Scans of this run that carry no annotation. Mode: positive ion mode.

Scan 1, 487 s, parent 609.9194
607.411(38)  606.913(33)  606.407(72)  583.895(63)  583.394(100)  563.334(20)  505.302(35)  448.263(18)  447.269(65)  447.220(20)  389.251(30)  389.220(28)  327.230(19)  326.215(92)  325.215(52)  273.131(17)  186.127(24)  175.137(68)  165.097(18)  157.129(18)  131.078(18)  117.097(57)  117.059(49)  115.078(22)  99.085(19)  87.051(25)

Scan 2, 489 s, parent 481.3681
481.367(100)  479.317(44)  478.303(3)  400.330(3)  399.324(8)  395.290(4)  331.264(3)  321.275(5)  187.041(4)  165.099(4)

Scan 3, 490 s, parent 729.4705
729.471(100)  711.453(2)  700.473(1)  681.414(2)  624.367(2)  623.357(3)  565.321(3)  563.382(1)  507.275(2)  505.326(1)  449.235(4)  447.291(3)  429.278(1)  391.196(3)  389.252(4)  371.246(2)  338.277(1)  337.275(4)  333.154(2)  331.214(2)  313.195(1)  283.178(2)  233.177(2)  197.118(2)  186.127(1)  177.118(1)  175.137(6)  158.081(2)  157.124(3)  157.108(3)  133.089(2)  131.074(2)  117.096(10)  115.080(2)  99.086(3)  87.048(2)

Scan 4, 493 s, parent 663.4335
663.431(100)  661.464(1)  634.945(2)  634.429(2)  608.372(1)  607.360(2)  550.334(1)  549.332(3)  505.338(1)  492.282(1)  491.288(2)  447.299(2)  434.247(1)  433.241(4)  389.250(2)  376.207(1)  375.200(3)  371.236(1)  331.211(1)  317.165(1)  314.208(1)  313.199(2)  255.161(1)  233.178(2)  186.128(2)  175.136(5)  161.084(1)  157.108(2)  117.095(7)  115.079(1)  108.091(1)  103.043(1)  89.066(1)  87.049(1)

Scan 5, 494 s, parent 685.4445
685.446(100)  683.463(1)  656.943(3)  656.438(2)  652.395(2)  651.385(3)  638.221(1)  623.393(1)  621.424(1)  593.354(2)  535.305(3)  505.334(1)  477.271(2)  447.294(2)  420.227(2)  419.229(3)  391.222(1)  389.251(3)  374.108(1)  371.241(1)  361.182(2)  331.212(2)  313.205(2)  303.143(1)  273.172(1)  255.157(1)  233.180(3)  186.127(2)  175.136(6)  172.095(1)  157.109(2)  131.075(3)  117.095(6)  115.080(2)  103.044(2)  87.050(2)

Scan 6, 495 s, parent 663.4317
663.432(100)  661.465(2)  661.417(2)  634.933(1)  634.427(2)  607.366(4)  563.383(1)  550.324(2)  549.322(2)  547.307(1)  505.330(1)  492.293(1)  491.285(2)  447.297(2)  433.239(2)  429.288(1)  389.254(2)  375.201(2)  371.240(1)  331.215(1)  317.163(1)  313.198(2)  291.217(1)  255.160(2)  234.187(1)  233.178(2)  186.128(1)  175.137(3)  157.131(1)  157.107(2)  117.096(6)  115.080(1)  103.044(2)  99.086(3)

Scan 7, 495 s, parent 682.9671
681.427(10)  680.456(15)  679.960(59)  679.460(100)  678.957(12)  651.396(16)  626.082(11)  625.412(17)  593.358(16)  535.311(11)  505.332(20)  477.270(10)  419.232(10)  389.253(10)  371.245(8)  331.207(9)  303.143(8)  233.178(13)  186.128(9)  175.138(38)  157.127(14)  131.077(9)  117.096(44)  103.045(11)  99.087(8)  87.050(10)  81.037(18)

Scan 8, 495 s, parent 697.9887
696.433(67)  695.417(20)  681.436(25)  664.443(16)  663.935(36)  663.435(38)  623.398(21)  565.351(25)  507.308(18)  449.271(36)  389.252(19)  333.187(15)  331.217(16)  275.149(16)  233.173(17)  215.169(19)  186.129(25)  177.119(49)  175.137(87)  157.108(44)  133.092(29)  131.074(35)  117.097(100)  115.081(24)  99.087(30)  89.066(24)

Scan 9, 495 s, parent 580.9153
578.358(23)  563.380(24)  519.317(22)  505.338(43)  504.328(21)  481.261(27)  448.299(23)  447.288(35)  390.263(34)  389.250(43)  371.245(21)  331.210(42)  313.205(24)  175.138(57)  157.125(31)  131.076(42)  117.096(100)  115.081(48)

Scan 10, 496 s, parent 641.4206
641.419(100)  622.378(1)  621.383(1)  613.419(1)  612.922(2)  612.414(2)  581.719(1)  581.382(2)  563.346(4)  505.307(3)  448.266(2)  447.282(2)  389.258(3)  389.218(2)  371.246(2)  331.170(1)  313.198(3)  255.170(1)  233.178(2)  186.129(1)  175.136(6)  175.101(1)  157.126(1)  131.077(2)  117.096(7)  117.062(2)  99.086(1)  87.051(3)

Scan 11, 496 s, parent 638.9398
637.378(13)  636.406(13)  636.076(22)  635.935(19)  635.730(23)  635.436(37)  621.372(28)  612.919(33)  612.416(33)  563.347(24)  505.296(41)  447.256(25)  389.257(29)  389.215(27)  331.211(14)  313.201(20)  291.219(16)  233.180(18)  186.125(18)  175.135(48)  175.103(22)  157.128(22)  157.108(19)  117.096(100)  117.060(33)  115.081(19)  108.091(17)

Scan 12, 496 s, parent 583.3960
583.394(100)  581.360(7)  580.712(3)  580.038(6)  545.370(3)  514.329(3)  505.331(7)  448.301(5)  447.296(13)  389.253(10)  371.240(3)  331.212(5)  313.206(7)  255.162(4)  233.177(5)  175.138(5)  157.128(4)  157.108(3)  133.091(4)  117.097(12)  89.069(3)

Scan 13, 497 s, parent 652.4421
650.743(16)  650.406(38)  650.073(21)  649.921(21)  649.425(37)  648.918(15)  619.404(13)  596.391(13)  593.378(12)  478.308(13)  477.301(16)  447.292(16)  419.264(16)  389.259(19)  338.277(28)  337.274(100)  233.180(17)  175.136(39)  157.108(20)  117.096(53)  115.080(19)  103.043(24)  99.085(15)  87.052(25)

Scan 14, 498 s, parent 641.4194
641.420(100)  639.445(1)  639.387(1)  621.382(3)  613.422(1)  612.921(3)  612.425(2)  605.404(1)  581.380(1)  564.356(1)  563.340(2)  505.301(2)  447.261(3)  390.222(1)  389.252(2)  389.221(3)  387.236(1)  331.211(2)  331.176(2)  313.202(1)  255.159(1)  233.178(1)  186.130(1)  177.117(1)  175.137(3)  175.100(1)  157.129(2)  157.108(2)  133.090(1)  117.096(5)  117.060(2)  115.080(1)  101.101(1)  99.088(1)  87.049(1)

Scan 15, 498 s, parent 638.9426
636.432(13)  636.069(25)  635.930(43)  635.735(24)  635.426(61)  622.381(15)  621.391(17)  612.917(45)  612.414(57)  582.243(17)  581.243(30)  564.347(12)  563.341(44)  505.297(34)  447.261(57)  389.250(33)  389.216(70)  371.234(13)  331.211(25)  313.199(24)  273.169(14)  255.158(14)  176.137(12)  175.137(73)  157.128(25)  117.096(100)  117.060(25)  115.079(17)  108.093(17)  99.087(19)  87.050(18)  81.035(14)  59.060(14)

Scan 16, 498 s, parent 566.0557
563.380(52)  505.333(50)  495.285(36)  491.297(33)  462.286(48)  448.301(31)  447.293(100)  437.239(41)  389.254(62)  331.208(42)  313.201(42)  255.160(33)  175.139(66)  165.133(30)  145.090(41)  121.107(42)  117.096(75)  87.051(33)

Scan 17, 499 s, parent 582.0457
582.044(100)  580.371(9)  563.379(17)  513.815(9)  505.334(18)  481.270(8)  461.267(11)  447.290(13)  389.254(19)  331.211(12)  313.203(11)  233.172(9)  177.119(9)  175.135(20)  157.107(10)  117.095(24)  115.081(9)  99.088(10)

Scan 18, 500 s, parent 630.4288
628.720(19)  627.924(19)  623.403(19)  622.392(17)  621.385(60)  607.408(20)  581.353(19)  564.355(20)  563.340(23)  549.359(21)  505.304(35)  491.313(16)  447.263(46)  391.227(16)  389.252(21)  389.212(21)  375.235(16)  331.174(16)  313.200(18)  255.158(16)  177.117(24)  175.137(65)  157.123(39)  117.096(100)  117.060(44)  99.085(24)  89.065(21)  87.050(40)

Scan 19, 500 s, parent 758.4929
758.492(100)  740.450(1)  739.445(3)  730.497(1)  682.412(2)  681.403(4)  623.363(3)  565.323(2)  563.381(1)  507.279(2)  505.334(2)  449.238(2)  448.295(1)  447.292(3)  391.196(2)  389.253(4)  371.248(1)  349.265(1)  333.153(1)  331.212(2)  313.202(2)  255.157(1)  235.118(1)  233.178(4)  215.149(1)  186.129(3)  175.137(6)  157.127(2)  157.109(3)  131.073(1)  117.096(7)  115.082(2)  108.090(2)  103.045(2)  99.085(3)  87.051(2)

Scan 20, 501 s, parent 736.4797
736.479(100)  707.467(1)  696.420(1)  695.419(3)  638.380(1)  637.378(3)  579.337(3)  563.378(1)  521.300(2)  505.338(2)  464.248(1)  463.254(2)  447.296(4)  406.217(1)  405.210(1)  389.250(3)  371.243(1)  347.171(2)  331.213(1)  313.201(2)  291.218(1)  289.134(1)  233.178(2)  215.148(2)  186.126(5)  176.139(1)  175.138(5)  165.087(1)  157.126(2)  157.108(3)  117.096(6)  115.082(1)  108.091(2)  103.043(2)  99.085(2)  87.049(1)

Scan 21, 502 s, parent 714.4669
714.466(100)  711.444(1)  710.436(1)  709.432(2)  685.973(1)  685.464(1)  651.387(2)  594.355(1)  593.354(2)  563.375(2)  535.315(2)  505.336(1)  477.268(2)  447.291(2)  419.226(3)  389.254(2)  371.245(1)  361.189(2)  331.212(1)  313.202(2)  263.155(1)  255.158(1)  233.176(3)  215.148(1)  201.114(1)  186.128(2)  175.137(5)  157.127(2)  157.110(1)  147.070(1)  117.096(5)  115.079(1)  108.091(1)  103.043(2)  99.085(1)  87.049(1)

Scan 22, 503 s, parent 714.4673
714.466(100)  710.436(1)  709.435(4)  686.468(1)  685.455(1)  652.397(1)  651.396(3)  593.347(3)  535.310(2)  505.339(1)  479.269(1)  477.270(2)  448.295(1)  447.292(3)  429.282(1)  420.230(1)  419.223(2)  390.255(1)  389.253(3)  371.243(1)  361.185(2)  331.210(1)  313.202(2)  233.179(3)  205.112(1)  186.127(2)  175.138(4)  157.128(2)  157.109(2)  147.068(2)  117.095(6)  115.080(2)  103.045(2)  99.086(2)  87.050(1)  81.038(1)

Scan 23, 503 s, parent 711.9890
710.443(15)  709.446(29)  708.972(18)  708.473(50)  685.970(20)  652.397(20)  651.385(29)  594.352(14)  593.352(28)  535.310(33)  505.336(28)  477.270(34)  447.293(39)  429.285(14)  419.224(20)  389.253(44)  371.240(17)  361.184(15)  331.207(16)  313.199(19)  244.166(15)  233.178(35)  205.114(13)  201.118(14)  186.128(34)  175.136(100)  172.095(24)  157.126(42)  157.109(33)  117.096(96)  115.081(17)  108.091(18)  103.044(46)  99.086(15)  87.050(13)  81.035(12)

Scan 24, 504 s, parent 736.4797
736.478(100)  733.489(2)  695.412(3)  667.419(1)  637.380(2)  609.386(2)  604.411(2)  579.330(3)  563.375(1)  521.296(3)  464.253(1)  463.252(3)  447.294(5)  405.207(2)  389.251(3)  371.245(3)  347.170(3)  331.211(2)  313.199(3)  291.226(1)  234.187(1)  233.178(4)  186.126(3)  177.120(2)  176.138(2)  175.137(6)  165.086(2)  157.127(2)  157.106(4)  131.073(3)  117.096(7)  115.081(3)  108.091(1)  103.045(2)  99.087(2)  89.066(2)

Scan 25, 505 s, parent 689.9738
686.958(13)  686.464(30)  666.415(12)  665.411(43)  664.460(14)  663.951(13)  663.446(32)  607.362(43)  549.332(29)  505.332(14)  491.277(25)  447.288(30)  433.239(35)  389.252(29)  375.201(29)  331.210(26)  317.160(14)  313.201(25)  255.156(17)  233.178(33)  186.130(20)  179.101(13)  175.137(60)  161.085(22)  157.127(18)  157.108(23)  117.096(100)  115.080(19)  108.092(17)  103.045(39)  99.087(21)  87.049(19)  81.076(12)  81.036(21)

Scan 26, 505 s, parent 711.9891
710.428(10)  710.140(9)  709.795(15)  709.451(53)  709.390(7)  709.130(43)  708.983(42)  708.790(32)  708.479(100)  707.981(18)  652.394(10)  651.391(11)  621.426(7)  593.358(10)  563.377(8)  535.314(22)  505.338(14)  477.269(14)  448.302(9)  447.296(8)  419.227(19)  389.258(27)  361.183(12)  349.264(7)  233.177(28)  205.108(17)  186.125(12)  175.138(27)  172.095(7)  157.111(15)  147.069(9)  117.095(33)  115.079(11)  103.045(12)  99.086(9)  87.050(12)

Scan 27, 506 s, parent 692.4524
692.452(100)  690.464(3)  689.437(2)  665.405(2)  663.943(2)  607.362(2)  563.379(2)  549.322(3)  505.331(2)  491.283(3)  448.294(1)  447.289(3)  434.254(1)  433.243(2)  405.244(1)  389.252(3)  375.202(3)  371.240(2)  331.208(1)  317.161(2)  313.206(2)  255.159(1)  234.183(1)  233.178(4)  186.129(3)  177.117(2)  175.137(4)  161.085(1)  157.128(3)  133.090(2)  117.096(8)  115.081(1)  103.043(2)  99.086(3)  89.065(1)  87.050(2)

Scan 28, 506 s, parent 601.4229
599.430(22)  599.385(21)  599.012(15)  597.352(17)  563.376(34)  539.307(23)  513.324(15)  506.339(18)  505.333(40)  503.327(19)  487.323(13)  481.267(13)  448.288(17)  447.292(78)  446.284(14)  429.277(19)  405.236(14)  397.230(14)  389.254(100)  371.242(19)  331.213(46)  314.206(15)  313.201(45)  255.163(19)  233.178(27)  176.140(14)  175.137(39)  166.093(24)  157.127(19)  133.091(43)  117.096(88)  115.079(22)  99.086(26)

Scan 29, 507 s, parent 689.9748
688.456(10)  687.458(16)  686.977(41)  686.471(100)  685.964(22)  667.418(10)  665.399(21)  663.945(11)  663.451(15)  607.367(17)  550.326(11)  549.326(13)  491.277(16)  447.293(18)  433.239(29)  390.257(11)  389.257(16)  375.205(24)  331.213(15)  255.160(12)  233.179(35)  219.125(12)  215.151(12)  186.129(21)  177.114(10)  175.136(53)  157.126(17)  157.109(15)  144.078(13)  133.089(19)  117.097(75)  115.079(28)  103.045(28)  99.085(23)  89.065(18)

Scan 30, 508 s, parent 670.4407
670.441(100)  667.414(1)  642.432(1)  641.935(1)  641.434(2)  637.410(1)  622.385(1)  621.393(2)  593.394(1)  564.349(1)  563.346(2)  535.349(1)  505.331(3)  505.303(3)  447.296(2)  447.255(3)  389.254(4)  389.219(2)  371.246(1)  331.207(1)  331.173(1)  313.208(2)  313.168(1)  255.160(1)  233.179(2)  186.128(2)  175.137(4)  175.103(1)  157.126(2)  133.092(1)  117.096(5)  117.060(2)  99.086(1)  89.064(2)  87.050(1)  81.036(2)

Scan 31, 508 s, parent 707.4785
707.476(100)  705.452(2)  703.934(2)  696.456(2)  695.452(4)  671.446(2)  670.943(4)  670.444(3)  649.757(2)  637.419(3)  579.368(3)  563.364(3)  521.336(3)  505.333(3)  463.294(2)  448.295(3)  447.292(2)  389.252(4)  331.211(3)  313.199(2)  291.222(2)  255.157(2)  233.179(2)  215.148(2)  191.131(2)  186.127(3)  175.137(8)  157.126(3)  133.088(4)  131.075(4)  117.095(7)  115.082(2)  99.086(2)  89.066(2)  87.051(2)  81.039(2)

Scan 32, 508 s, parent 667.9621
666.107(19)  665.769(36)  665.433(61)  665.103(100)  664.949(20)  664.763(79)  664.444(19)  641.936(17)  641.432(21)  621.385(24)  564.341(11)  563.343(21)  505.306(16)  447.298(19)  447.261(27)  389.223(26)  371.242(10)  331.211(12)  331.172(10)  313.202(22)  313.165(11)  233.178(17)  215.163(11)  186.127(10)  186.109(10)  175.137(51)  175.103(14)  157.126(23)  133.091(14)  131.076(10)  117.096(44)  117.060(37)  115.081(12)  108.091(11)  99.084(12)  87.051(16)

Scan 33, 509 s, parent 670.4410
670.439(100)  668.758(1)  667.489(1)  667.424(1)  651.442(1)  642.943(1)  642.435(1)  641.937(2)  641.442(4)  622.386(1)  621.381(3)  563.341(3)  506.310(1)  505.304(4)  447.291(4)  447.262(3)  389.247(4)  389.216(3)  371.239(1)  331.212(2)  331.175(1)  313.202(2)  273.135(1)  255.159(1)  233.177(2)  197.123(1)  186.124(1)  175.137(4)  157.126(2)  157.106(1)  117.095(5)  117.060(2)  115.079(1)  99.086(1)  89.065(1)  87.049(1)

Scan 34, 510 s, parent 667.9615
666.442(9)  666.103(11)  665.768(45)  665.435(96)  665.096(100)  664.950(9)  664.763(89)  664.448(41)  642.444(9)  641.938(10)  641.439(32)  621.387(22)  610.743(9)  564.348(9)  563.341(23)  545.367(9)  506.305(10)  505.302(26)  448.299(8)  447.297(24)  447.262(16)  429.286(8)  389.252(26)  389.218(26)  332.213(11)  331.218(17)  331.172(12)  255.160(9)  233.178(14)  186.128(23)  175.137(34)  157.122(19)  117.096(41)  117.059(16)  115.081(23)  99.086(10)

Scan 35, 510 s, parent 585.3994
583.884(26)  583.385(24)  563.377(33)  553.319(74)  520.830(34)  519.266(23)  505.336(75)  495.278(24)  447.292(100)  438.237(23)  437.236(58)  389.253(85)  375.217(24)  332.219(23)  331.217(35)  313.199(53)  273.171(28)  188.105(30)  177.116(32)  175.137(68)  157.124(31)  133.092(39)  117.096(96)  115.078(30)  59.056(23)

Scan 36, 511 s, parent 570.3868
568.348(25)  567.345(50)  563.372(20)  527.335(19)  509.300(47)  505.335(46)  498.320(31)  469.285(26)  448.297(21)  447.295(100)  445.274(27)  440.272(26)  394.218(21)  393.217(68)  389.255(69)  371.240(40)  331.200(30)  313.202(47)  255.163(19)  233.178(25)  221.139(26)  177.117(19)  175.137(56)  133.090(39)  117.095(97)  115.081(30)  99.085(19)  89.066(40)

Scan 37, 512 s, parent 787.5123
787.513(100)  785.026(2)  739.455(3)  682.397(1)  681.408(2)  624.365(1)  623.364(3)  566.321(2)  565.322(3)  563.383(1)  507.277(3)  505.332(3)  450.238(1)  449.234(2)  447.295(5)  391.195(4)  390.257(2)  389.248(4)  333.154(2)  331.214(2)  313.207(1)  255.161(2)  233.176(4)  186.128(4)  175.137(7)  158.080(2)  157.127(4)  157.108(5)  131.075(2)  117.096(9)  115.082(3)  108.093(1)  103.043(1)  99.086(3)  87.049(2)  81.036(1)

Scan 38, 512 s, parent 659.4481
657.436(22)  656.930(19)  656.416(30)  635.754(20)  623.388(16)  622.384(18)  621.391(33)  607.405(26)  605.752(15)  564.354(16)  563.377(19)  549.360(16)  519.252(14)  505.336(37)  505.301(21)  491.318(20)  448.265(27)  447.289(42)  447.258(41)  433.275(27)  389.248(24)  371.238(16)  331.181(17)  255.157(15)  233.179(39)  186.125(18)  175.136(60)  157.128(25)  157.104(23)  144.082(14)  117.096(100)  117.060(31)  115.078(19)  99.086(39)  89.064(23)  87.051(24)

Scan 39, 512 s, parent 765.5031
765.500(100)  763.525(1)  754.467(1)  753.463(4)  696.413(1)  695.421(4)  638.383(1)  637.375(3)  579.334(3)  563.381(2)  522.303(1)  521.293(3)  505.335(2)  464.251(1)  463.257(3)  448.295(2)  447.292(4)  429.284(1)  405.212(4)  390.256(1)  389.252(4)  347.174(2)  331.214(2)  313.203(2)  233.178(3)  215.145(2)  186.128(2)  175.137(6)  157.126(4)  133.093(1)  117.096(9)  115.080(1)  103.044(4)  99.086(3)  87.047(1)  81.034(1)

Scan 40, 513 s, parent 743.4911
743.487(100)  710.445(1)  709.436(4)  652.404(1)  651.398(3)  621.414(1)  593.352(4)  563.375(1)  536.312(1)  535.310(2)  505.332(2)  477.270(3)  447.294(3)  419.228(3)  389.252(3)  371.243(2)  361.186(2)  331.208(2)  313.203(2)  303.141(1)  263.150(1)  233.177(3)  186.127(2)  177.121(1)  175.138(5)  158.131(1)  157.125(3)  157.111(2)  133.091(1)  117.095(7)  115.079(3)  108.091(1)  103.045(1)  99.085(1)  87.050(1)  81.038(1)

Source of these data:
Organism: Mus musculus
MS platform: impact
Study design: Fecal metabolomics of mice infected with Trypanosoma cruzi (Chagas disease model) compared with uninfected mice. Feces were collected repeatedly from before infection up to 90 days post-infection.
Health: Chagas disease (infected)
Treatment: Trypanosoma cruzi infection (CL+Luc)
Material: feces
Infection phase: post
Time: day 17 post-infection
Extract: 50% methanol
Method: LC-MS C18 positive ESI, maXis Impact
Latitude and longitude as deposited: 32.84 N, 117.26 W
MassIVE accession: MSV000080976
